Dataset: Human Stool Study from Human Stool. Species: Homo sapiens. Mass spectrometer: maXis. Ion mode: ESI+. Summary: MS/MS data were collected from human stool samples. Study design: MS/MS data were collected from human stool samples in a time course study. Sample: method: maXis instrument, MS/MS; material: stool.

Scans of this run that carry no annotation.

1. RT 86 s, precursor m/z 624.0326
# S (> 30 %)
622.0287
# M (10–30 %)
540.0045
# W (≤ 10 %)
290.9286; 331.9517; 393.9694; 413.9792; 415.9667; 455.9878; 475.9931; 477.9896; 558.0177; 624.0304

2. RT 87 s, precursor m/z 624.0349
# S (> 30 %)
622.0291
# M (10–30 %)
540.0073
# W (≤ 10 %)
289.9371; 351.9610; 393.9703; 413.9771; 415.9716; 455.9879; 475.9933; 477.9915; 541.0017; 558.0162

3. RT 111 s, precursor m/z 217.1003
# S (> 30 %)
144.0814
# M (10–30 %)
103.0533; 113.9683; 114.9526; 141.0835; 143.0717; 145.0843; 152.9437; 156.9270; 158.0796; 186.9332; 188.9671; 194.9403; 198.0834

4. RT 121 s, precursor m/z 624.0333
# S (> 30 %)
622.0283
# M (10–30 %)
540.0027
# W (≤ 10 %)
290.9250; 331.9510; 351.9576; 393.9706; 413.9736; 415.9737; 455.9874; 475.9912; 477.9877; 541.0052; 558.0173; 624.0389

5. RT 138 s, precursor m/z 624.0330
# S (> 30 %)
622.0281
# M (10–30 %)
540.0040
# W (≤ 10 %)
289.9432; 331.9564; 351.9594; 393.9660; 413.9752; 415.9735; 455.9807; 475.9927; 477.9862; 541.0078; 558.0151; 624.0398

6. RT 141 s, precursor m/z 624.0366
# S (> 30 %)
622.0291
# M (10–30 %)
540.0057
# W (≤ 10 %)
289.9393; 331.9513; 351.9594; 393.9678; 413.9740; 415.9722; 455.9852; 475.9955; 477.9883; 558.0145; 624.0327

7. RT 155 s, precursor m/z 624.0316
# S (> 30 %)
622.0289
# M (10–30 %)
540.0050
# W (≤ 10 %)
290.9293; 331.9520; 393.9692; 413.9765; 455.9855; 457.9686; 475.9883; 477.9918; 478.9967; 558.0138; 624.0344

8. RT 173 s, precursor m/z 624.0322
# S (> 30 %)
622.0292
# M (10–30 %)
540.0039
# W (≤ 10 %)
125.9967; 291.9375; 331.9521; 351.9579; 393.9680; 413.9769; 415.9694; 455.9879; 475.9870; 477.9882; 558.0131; 624.0366

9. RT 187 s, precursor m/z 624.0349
# S (> 30 %)
622.0284
# M (10–30 %)
540.0029
# W (≤ 10 %)
292.9231; 331.9563; 393.9672; 395.9653; 413.9729; 415.9709; 455.9880; 475.9920; 477.9910; 541.0148; 558.0137; 624.0371

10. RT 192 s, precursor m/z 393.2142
# S (> 30 %)
129.1037; 136.0736; 150.0630; 277.1321; 307.1321; 311.1623; 329.1748; 393.2119
# M (10–30 %)
148.0812; 157.1363; 220.1073; 229.0571; 308.1360; 353.1746

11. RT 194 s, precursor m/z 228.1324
# S (> 30 %)
181.0758; 199.0864
# M (10–30 %)
154.0654; 182.0797
# W (≤ 10 %)
130.0692; 146.0614; 153.0575; 155.0648; 179.0622; 180.0681; 183.0784; 200.0895; 209.0709; 210.0703

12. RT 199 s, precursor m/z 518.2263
# S (> 30 %)
176.0398; 229.1530; 272.0674; 309.1445
# M (10–30 %)
132.0994; 136.0784; 175.0512; 182.0794; 226.0831; 245.0550; 250.1260; 273.0679; 290.0829; 437.2011

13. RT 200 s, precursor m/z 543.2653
# S (> 30 %)
110.0726; 279.1322
# M (10–30 %)
136.0775; 195.0848; 280.1324; 281.1371; 336.2033; 363.1371; 439.1628; 476.2069; 482.1995; 510.1872; 511.1845
# W (≤ 10 %)
393.2202

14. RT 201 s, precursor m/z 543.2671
# S (> 30 %)
110.0718; 279.1329; 439.1568
# M (10–30 %)
136.0751; 182.0834; 187.0740; 195.0856; 197.1639; 280.1374; 336.2031; 337.2036; 363.1243; 510.1979; 522.2737

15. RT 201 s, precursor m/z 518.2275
# S (> 30 %)
176.0384; 229.1534; 309.1415
# M (10–30 %)
111.0542; 159.0757; 208.0728; 217.0607; 231.0984; 244.1079; 245.0579; 273.0522; 296.1389; 437.2089; 501.2051

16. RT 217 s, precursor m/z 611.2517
# S (> 30 %)
156.0138; 327.2360; 611.2553
# M (10–30 %)
129.1232; 173.1242; 270.1393; 295.0558; 307.0174; 324.9692; 328.2305; 328.3085; 417.1776; 533.1430; 593.2349

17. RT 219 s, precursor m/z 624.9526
# S (> 30 %)
622.0278; 623.0377
# M (10–30 %)
540.0060
# W (≤ 10 %)
106.0529; 156.0121; 196.0958; 229.1551; 287.0178; 331.9503; 393.9738; 413.9781; 475.9909; 477.9797; 558.0168

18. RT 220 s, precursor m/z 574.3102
# S (> 30 %)
156.0113; 285.0207; 287.0180
# M (10–30 %)
108.0444; 129.1036; 157.0133; 158.0087; 286.0232
# W (≤ 10 %)
120.0802; 215.1431; 288.0185; 289.0143; 385.2128; 386.2219

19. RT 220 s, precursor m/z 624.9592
# S (> 30 %)
622.0289; 623.0321
# M (10–30 %)
540.0036
# W (≤ 10 %)
196.0955; 247.9316; 287.9480; 324.9668; 331.9547; 393.9701; 455.9872; 475.9929; 477.9935; 541.0095; 558.0185

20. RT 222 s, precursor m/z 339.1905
# S (> 30 %)
196.0967; 197.0826
# M (10–30 %)
126.0904; 136.0760; 137.0842; 140.0137; 140.0678; 164.0698; 165.0715; 182.0872; 194.1169; 211.1124; 265.0808; 314.1996

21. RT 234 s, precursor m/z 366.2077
# S (> 30 %)
120.0820; 144.0829; 162.0953; 207.1120
# M (10–30 %)
103.0533; 121.0860; 127.1251; 132.1049; 146.0941; 183.1073; 202.0444; 208.1190; 290.1797; 340.9727

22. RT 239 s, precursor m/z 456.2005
# S (> 30 %)
153.0537; 195.0639
# M (10–30 %)
125.0609; 186.1252; 196.0709; 200.1362; 228.1346
# W (≤ 10 %)
136.0787; 154.0557; 155.0799; 171.1178; 183.1123; 193.0860; 282.1835

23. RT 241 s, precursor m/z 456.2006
# S (> 30 %)
153.0567; 195.0628
# M (10–30 %)
115.0869; 120.0790; 136.0746; 154.0600; 182.1167; 193.0852; 196.0657; 200.1349; 203.1393; 335.1724; 392.9466; 454.2292

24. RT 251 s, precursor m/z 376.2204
# S (> 30 %)
120.0803; 136.0763; 219.1503
# M (10–30 %)
90.0527; 113.9723; 149.0640; 181.0485; 191.0220; 202.0872; 233.1694; 263.1407; 275.1063; 276.1161; 320.0128

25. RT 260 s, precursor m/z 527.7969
# S (> 30 %)
120.0812; 166.0885; 187.1062; 243.0857; 458.2009
# M (10–30 %)
129.0994; 136.0745; 143.1192; 173.1312; 201.1217; 213.1590; 229.1508; 235.1419; 441.1722

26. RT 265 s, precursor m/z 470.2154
# S (> 30 %)
167.0703; 209.0811
# M (10–30 %)
168.0737
# W (≤ 10 %)
152.0445; 193.0855; 195.0840; 210.0830; 229.1155; 262.1392; 263.1471; 271.0996; 366.1454; 396.1505; 468.1474

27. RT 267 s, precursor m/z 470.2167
# S (> 30 %)
167.0704; 209.0801
# M (10–30 %)
168.0741
# W (≤ 10 %)
152.0443; 169.0773; 193.0839; 210.0837; 262.1422

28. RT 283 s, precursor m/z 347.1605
# S (> 30 %)
240.0867; 255.1136
# M (10–30 %)
211.0820; 212.1074; 225.0746; 227.1156; 238.0959; 239.0884; 242.1024; 256.1180; 269.1326; 287.1068; 297.1234; 298.1266

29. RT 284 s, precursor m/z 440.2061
# S (> 30 %)
137.0603; 167.0712; 179.0714; 344.1722
# M (10–30 %)
110.0705; 120.0814; 121.0280; 123.0818; 124.0879; 144.0859; 180.0713; 209.0771; 248.1281; 285.1497

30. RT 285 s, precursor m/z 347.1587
# S (> 30 %)
227.1179; 255.1132
# M (10–30 %)
171.0927; 182.0637; 183.0938; 209.0639; 212.0912; 239.0837; 241.0525; 256.1187; 257.1285; 263.0708; 281.0857; 301.1717

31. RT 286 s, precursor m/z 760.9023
# S (> 30 %)
201.1226; 219.1344; 229.1181
# M (10–30 %)
108.0791; 129.1007; 173.0925; 202.1255; 220.1363; 272.1612; 328.1500; 399.2409; 445.1853; 498.2173; 516.2391

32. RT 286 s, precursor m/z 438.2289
# S (> 30 %)
137.0600; 166.0827; 167.0695; 344.1738
# M (10–30 %)
124.0849; 142.0573; 179.0689; 209.0800; 262.1441; 265.1076; 285.1541; 343.1696; 414.6947; 425.2546

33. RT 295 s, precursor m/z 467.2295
# S (> 30 %)
120.0821; 167.0709; 209.0813
# M (10–30 %)
66.9647; 101.0693; 143.0023; 150.0555; 152.0452; 156.0779; 168.0706; 174.0930; 183.1555; 301.1526; 344.1669

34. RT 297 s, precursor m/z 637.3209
# S (> 30 %)
343.1650; 344.1720; 637.3208
# M (10–30 %)
345.1770; 469.2551; 470.2561; 512.2381
# W (≤ 10 %)
120.0837; 187.8428; 255.1063; 271.1426; 298.1271; 343.2310; 514.2463

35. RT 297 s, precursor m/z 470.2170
# S (> 30 %)
167.0705; 209.0795
# M (10–30 %)
168.0708
# W (≤ 10 %)
120.0831; 156.0772; 159.0854; 187.0808; 194.0912; 210.0858; 262.1493; 270.1239; 303.1303; 344.1699; 345.1854

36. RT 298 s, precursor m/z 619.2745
# S (> 30 %)
393.9761; 413.9807; 477.9825; 540.0057; 558.0125
# M (10–30 %)
130.1050; 140.0728; 269.9440; 287.1426; 351.9588; 435.2179; 455.9813; 457.9768; 475.9944

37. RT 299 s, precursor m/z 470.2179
# S (> 30 %)
167.0698; 209.0812; 344.1716; 345.1761
# M (10–30 %)
167.0947; 168.0744; 188.0718; 199.1779; 200.1380; 230.0852; 245.1847; 262.1488; 285.0791; 375.1649

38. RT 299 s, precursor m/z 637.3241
# S (> 30 %)
263.1374; 287.1350; 305.1496; 343.1639; 344.1695; 512.2336; 637.3217
# M (10–30 %)
164.0707; 245.1293; 272.0911; 306.1485; 329.1434; 469.2504; 470.2640

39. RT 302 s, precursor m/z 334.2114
# S (> 30 %)
226.0735; 241.0978; 255.1113; 283.1051
# M (10–30 %)
170.0971; 183.0993; 213.1020; 227.1185; 240.0912; 242.1004; 256.1164; 257.1233; 284.1093; 285.1195

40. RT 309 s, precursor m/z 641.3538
# S (> 30 %)
484.2440; 498.2563
# M (10–30 %)
129.1003; 159.0898; 200.1338; 229.1499; 301.1579; 313.1481; 324.0937; 466.2321; 467.2248; 485.2467; 538.2300; 591.3165

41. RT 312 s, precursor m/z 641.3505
# S (> 30 %)
466.2263; 467.2299; 484.2428; 591.3113
# M (10–30 %)
136.0777; 359.1531; 362.4158; 377.1144; 459.4826; 466.0248; 468.2502; 485.2439; 556.1258; 638.6844

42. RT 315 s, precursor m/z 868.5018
# S (> 30 %)
868.5056
# W (≤ 10 %)
263.0780; 339.1251; 420.1809; 527.2734; 532.2332; 592.2927; 645.8223; 666.1401; 673.2491; 687.1317; 707.3708; 747.2724; 866.4913

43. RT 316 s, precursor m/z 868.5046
# S (> 30 %)
868.5029
# W (≤ 10 %)
155.0641; 166.0858; 170.0646; 279.1499; 299.1535; 454.3671; 465.2273; 519.0719; 622.5918; 642.2590; 668.1329; 705.2162; 706.1614

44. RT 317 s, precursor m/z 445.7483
# S (> 30 %)
430.3306
# M (10–30 %)
128.0769; 273.2184; 428.3152; 431.3339; 445.7498
# W (≤ 10 %)
109.1009; 161.1302; 173.1334; 215.1770; 271.2050; 398.3380; 429.3170; 439.2583

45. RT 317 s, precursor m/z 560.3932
# S (> 30 %)
560.3946
# W (≤ 10 %)
120.0801; 128.0727; 157.1291; 165.0703; 185.1268; 189.0956; 227.1783; 303.1740; 344.1568; 362.1133; 372.1068; 422.8299; 437.2246

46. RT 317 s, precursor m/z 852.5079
# S (> 30 %)
852.5112
# W (≤ 10 %)
98.0981; 138.0566; 155.0689; 195.1096; 231.1630; 369.1365; 396.0461; 425.2162; 459.5553; 504.2168; 525.2924; 629.3504; 850.4938

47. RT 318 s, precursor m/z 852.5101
# S (> 30 %)
852.5108
# W (≤ 10 %)
120.0808; 155.0736; 405.1167; 442.1669; 525.1262; 551.3038; 561.8221; 801.8670; 850.4872

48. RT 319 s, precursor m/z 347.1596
# S (> 30 %)
255.1115
# M (10–30 %)
94.9676; 130.0679; 141.0758; 198.1058; 210.0911; 227.0746; 238.0866; 242.1066; 243.1112; 256.1154; 257.1295; 269.1293; 297.1196

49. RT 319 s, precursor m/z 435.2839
# S (> 30 %)
123.0559
# M (10–30 %)
106.0286; 108.0840; 177.0554; 309.1776; 398.3318; 399.3454
# W (≤ 10 %)
125.1016; 133.0901; 137.0170; 167.1019; 221.0491; 321.1787; 384.1092

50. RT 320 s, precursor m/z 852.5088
# S (> 30 %)
852.5100
# W (≤ 10 %)
129.1044; 207.0940; 299.1845; 361.3611; 428.1398; 508.5603; 550.4128; 611.3694; 702.7798; 796.3799; 838.3016; 843.4525; 850.4915

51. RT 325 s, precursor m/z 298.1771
# S (> 30 %)
126.0927; 152.0695; 166.0860; 178.0859; 211.1222; 212.1307; 213.1372; 272.1516; 285.1603
# M (10–30 %)
160.0763; 225.1409; 226.1456; 227.1540; 257.1325

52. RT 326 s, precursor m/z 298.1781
# S (> 30 %)
124.0765; 126.0919; 134.0985; 152.0721; 160.0747; 166.0873; 212.1295; 213.1383; 225.1365; 271.1400; 272.1494; 285.1584
# M (10–30 %)
198.1132; 211.1242

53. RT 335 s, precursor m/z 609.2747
# S (> 30 %)
265.1121; 609.2726
# M (10–30 %)
120.0859; 200.0298; 237.1180; 266.1107; 273.2172; 289.0501; 305.1518; 310.2176; 466.2069; 468.2458; 474.0626; 591.3652

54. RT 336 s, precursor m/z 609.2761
# S (> 30 %)
265.1089
# M (10–30 %)
122.0723; 123.0799; 220.0899; 239.9611; 257.1028; 266.1142; 313.0987; 368.0724; 408.2219; 442.3320; 483.2294; 547.1808; 609.2738

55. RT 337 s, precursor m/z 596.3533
# S (> 30 %)
345.1800; 470.2659; 471.2693
# M (10–30 %)
472.2706; 593.3221; 596.3523
# W (≤ 10 %)
166.0871; 247.0953; 301.1780; 344.1659; 344.1898; 346.1831; 347.1980; 594.3249

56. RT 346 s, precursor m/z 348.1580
# S (> 30 %)
121.0629; 134.0623; 348.1575
# M (10–30 %)
93.0570; 126.0918; 149.0648; 201.0458; 203.1340; 210.0766; 227.1105; 283.1055; 288.9518; 300.1064; 320.1762

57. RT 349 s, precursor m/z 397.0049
# S (> 30 %)
204.0317; 220.0294
# M (10–30 %)
169.0616; 206.0257; 207.0354; 222.0242; 267.9956
# W (≤ 10 %)
133.0144; 179.0428; 194.1169; 211.1440; 215.0380; 267.1140; 323.2246

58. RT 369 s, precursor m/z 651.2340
# S (> 30 %)
177.0546; 457.1779
# M (10–30 %)
145.0286; 178.0602; 458.1745
# W (≤ 10 %)
117.0359; 284.1442; 296.0872; 312.0922; 350.1064; 369.1302; 475.1925; 528.1951; 607.2187

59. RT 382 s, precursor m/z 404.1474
# S (> 30 %)
137.0609
# M (10–30 %)
117.0507; 138.0613; 157.1189; 163.0754; 218.0890; 220.0730; 220.2106; 248.0674; 253.0709; 254.0817; 259.0942; 265.0698; 357.2262

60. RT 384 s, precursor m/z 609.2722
# S (> 30 %)
166.0863; 168.0993; 265.1129; 293.1829; 609.2767
# M (10–30 %)
122.0716; 177.0576; 237.1182; 266.1058; 275.1729; 287.1385; 303.1707; 373.2140; 468.2629

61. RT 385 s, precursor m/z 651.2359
# S (> 30 %)
177.0556; 457.1771
# M (10–30 %)
137.0821; 151.0811; 178.0579; 226.1286; 264.1239; 307.1053; 332.1191; 350.1062; 358.1413; 410.7050; 459.1899; 482.2862

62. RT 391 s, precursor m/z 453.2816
# S (> 30 %)
453.2827
# M (10–30 %)
122.0733; 127.9513; 279.0702; 295.1461; 302.0886; 309.1789; 313.2008; 328.1679; 341.2310; 345.1811; 372.2448; 399.1549; 399.7335

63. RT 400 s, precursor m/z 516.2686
# S (> 30 %)
152.1085; 345.1453; 346.1514; 359.1592; 360.1633; 484.2433
# M (10–30 %)
136.0595; 177.0540; 273.1248; 341.2356; 347.1608; 391.1788; 469.2137; 485.2521

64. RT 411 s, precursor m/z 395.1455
# S (> 30 %)
91.0580; 119.0832; 121.1025; 137.0171; 149.0748; 201.0884; 221.9309; 225.0196; 328.8204; 328.8601; 331.2198; 335.1658; 377.1704; 395.1432

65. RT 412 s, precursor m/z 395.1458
# S (> 30 %)
108.0812; 169.1018; 169.1406; 170.9966; 179.0482; 192.0896; 194.1243; 230.0976; 230.8490; 239.1091; 272.9544; 279.2132; 357.2600; 393.1945

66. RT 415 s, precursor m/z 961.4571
# S (> 30 %)
177.0540; 411.1533; 536.2408; 686.3073; 818.3613; 961.4507
# M (10–30 %)
427.2190; 510.2502; 624.3051; 785.4154; 786.4226; 811.4052; 819.3622; 943.4504

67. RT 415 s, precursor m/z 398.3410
# S (> 30 %)
398.3395
# M (10–30 %)
255.1116
# W (≤ 10 %)
173.1311; 175.1413; 207.9645; 227.0680; 230.0191; 243.8939; 257.1763; 298.9714; 300.2031; 306.3579; 346.2345; 359.1623

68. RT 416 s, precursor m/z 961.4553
# S (> 30 %)
155.0668; 177.0527; 411.1557; 492.2458; 536.2375; 543.2180; 624.3058; 785.4072; 818.3607; 819.3609; 961.4523
# M (10–30 %)
537.2490; 668.2893; 687.2981

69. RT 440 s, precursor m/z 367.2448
# S (> 30 %)
145.0288; 177.0545
# M (10–30 %)
98.8752; 107.0832; 117.0362; 135.0785; 146.0353; 151.0345; 151.0694; 172.0220; 174.0720; 250.8873; 253.0851; 263.1038

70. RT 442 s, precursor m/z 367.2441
# S (> 30 %)
145.0283; 177.0540
# M (10–30 %)
117.0329; 132.0131; 137.0527; 146.0324; 151.0738; 161.0608; 253.0835; 285.1118; 367.2437
# W (≤ 10 %)
175.0710; 178.0585; 284.1064

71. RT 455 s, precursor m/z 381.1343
# S (> 30 %)
177.0548
# M (10–30 %)
117.0319; 131.0499; 145.0288; 149.0587; 178.0583; 231.0653; 259.0945
# W (≤ 10 %)
146.0302; 163.0768; 189.0867; 199.0400; 232.0685; 235.1328

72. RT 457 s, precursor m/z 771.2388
# S (> 30 %)
403.1158; 771.2387
# M (10–30 %)
177.0553; 231.0663; 256.1699; 363.1315; 370.1499; 374.8803; 404.1206; 584.1836; 621.1938; 651.6605; 768.3616
# W (≤ 10 %)
391.1268

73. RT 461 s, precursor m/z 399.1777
# S (> 30 %)
399.1800
# M (10–30 %)
101.0614; 147.0454; 159.1146; 187.1599; 190.1056; 191.0708; 201.0457; 216.0829; 219.1690; 232.0868; 259.2013; 288.1349; 339.2177

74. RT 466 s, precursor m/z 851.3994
# S (> 30 %)
437.1935
# M (10–30 %)
438.1933; 501.2127
# W (≤ 10 %)
159.0890; 196.0937; 232.0977; 306.8136; 392.2338; 423.1731; 470.1405; 538.1559; 570.1921; 586.3289; 675.8618

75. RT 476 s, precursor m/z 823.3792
# S (> 30 %)
437.1915; 438.1934
# M (10–30 %)
391.1147; 409.1813; 439.2023; 453.1917
# W (≤ 10 %)
177.0542; 303.1199; 391.1605; 435.2714; 443.0997; 454.1893; 454.2360; 775.2136

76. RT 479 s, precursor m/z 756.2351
# S (> 30 %)
177.0550; 391.1152
# M (10–30 %)
178.0580; 285.1146; 369.1346; 388.1082; 392.1172; 397.1132; 437.1958; 438.1921
# W (≤ 10 %)
161.0632; 245.0790; 425.0861; 443.0992

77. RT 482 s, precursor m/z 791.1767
# S (> 30 %)
177.0534; 437.1953; 459.0690; 791.1750
# M (10–30 %)
143.0514; 221.1468; 374.2652; 375.2686; 379.2810; 411.1524; 438.1968; 441.0642; 505.1095; 599.0873

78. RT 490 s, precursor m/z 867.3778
# S (> 30 %)
453.1681
# M (10–30 %)
437.1912; 454.1702; 455.1660
# W (≤ 10 %)
159.0937; 438.2027; 452.3329; 453.2595; 454.2283; 456.1659; 456.2656; 528.4351; 543.2325; 561.2743

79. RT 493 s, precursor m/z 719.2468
# S (> 30 %)
177.0547; 437.1924
# M (10–30 %)
145.0283; 147.0438; 178.0589; 201.0560; 231.0652; 257.0780; 259.0964; 438.1990
# W (≤ 10 %)
117.0343; 146.0307; 260.1006; 351.1164

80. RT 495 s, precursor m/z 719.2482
# S (> 30 %)
177.0544; 437.1925
# M (10–30 %)
145.0284; 147.0440; 231.0646; 257.0817; 438.1985
# W (≤ 10 %)
178.0584; 229.0839; 232.0690; 259.0974; 285.1076; 351.1225; 381.1325

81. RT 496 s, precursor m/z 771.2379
# S (> 30 %)
177.0543; 437.1905; 525.1600; 621.1692; 771.2358
# M (10–30 %)
155.0798; 199.0388; 277.0680; 359.2145; 360.2206; 443.1270; 500.1363; 526.1531; 622.1747

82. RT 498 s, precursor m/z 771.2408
# S (> 30 %)
145.0293; 177.0547; 437.1914; 621.1736; 771.2412
# M (10–30 %)
120.0808; 178.0529; 199.0333; 417.1333; 427.1328; 525.1546; 559.1587; 577.1893; 611.1456

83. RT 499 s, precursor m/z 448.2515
# S (> 30 %)
132.0101
# M (10–30 %)
119.0852; 131.0908; 170.9942; 183.1195; 191.1762; 200.0413; 203.1061; 211.1472; 218.0555; 233.0713; 342.2291; 388.2242; 403.2588

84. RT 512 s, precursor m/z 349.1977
# S (> 30 %)
349.1981
# M (10–30 %)
107.0899; 109.1044; 135.0486; 146.0372; 149.0236; 156.0865; 163.0742; 169.0577; 174.1062; 177.0482; 241.0746; 288.0606; 336.1012

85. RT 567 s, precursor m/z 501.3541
# S (> 30 %)
501.3524
# M (10–30 %)
313.2538; 498.3535; 499.3369; 499.3718
# W (≤ 10 %)
119.0831; 198.9752; 211.9681; 274.0886; 292.1234; 313.2924; 332.2318; 347.1586; 445.2320

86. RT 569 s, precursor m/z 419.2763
# S (> 30 %)
419.2728
# M (10–30 %)
120.0894; 133.0670; 147.1152; 149.1328; 152.8625; 165.1265; 183.0626; 197.0691; 197.9351; 235.0140; 285.2000; 317.2490; 377.1953

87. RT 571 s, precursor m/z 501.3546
# S (> 30 %)
501.3542
# W (≤ 10 %)
104.9448; 133.0605; 145.0997; 153.1628; 156.0372; 166.0426; 188.0341; 315.0157; 361.9362; 443.2904; 459.2025; 475.7266; 499.3741

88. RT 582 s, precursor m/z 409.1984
# S (> 30 %)
409.1988
# M (10–30 %)
125.0697; 131.0826; 187.0868; 234.0647; 241.1948; 242.0503; 275.1468; 292.1917; 302.0317; 323.2324; 335.1772; 345.1706; 363.2146

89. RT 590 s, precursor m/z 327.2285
# S (> 30 %)
327.2276
# M (10–30 %)
95.0878; 117.0713; 135.1148; 153.0028; 173.1305; 177.1674; 232.1445; 242.2236; 257.9547; 325.2159
# W (≤ 10 %)
144.0407; 149.0965; 170.0974

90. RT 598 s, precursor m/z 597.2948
# S (> 30 %)
301.1399; 317.2084; 319.2233; 321.2350
# M (10–30 %)
201.0554; 227.0675; 286.1438; 302.1445; 311.1288; 317.1147; 318.2089; 320.2218; 551.2722; 595.3821

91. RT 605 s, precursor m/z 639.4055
# S (> 30 %)
363.2126; 639.4066
# W (≤ 10 %)
246.1402; 301.1294; 319.2181; 335.1267; 343.2243; 353.0247; 363.8590; 364.2220; 365.1336; 375.2021; 389.2122; 579.3035
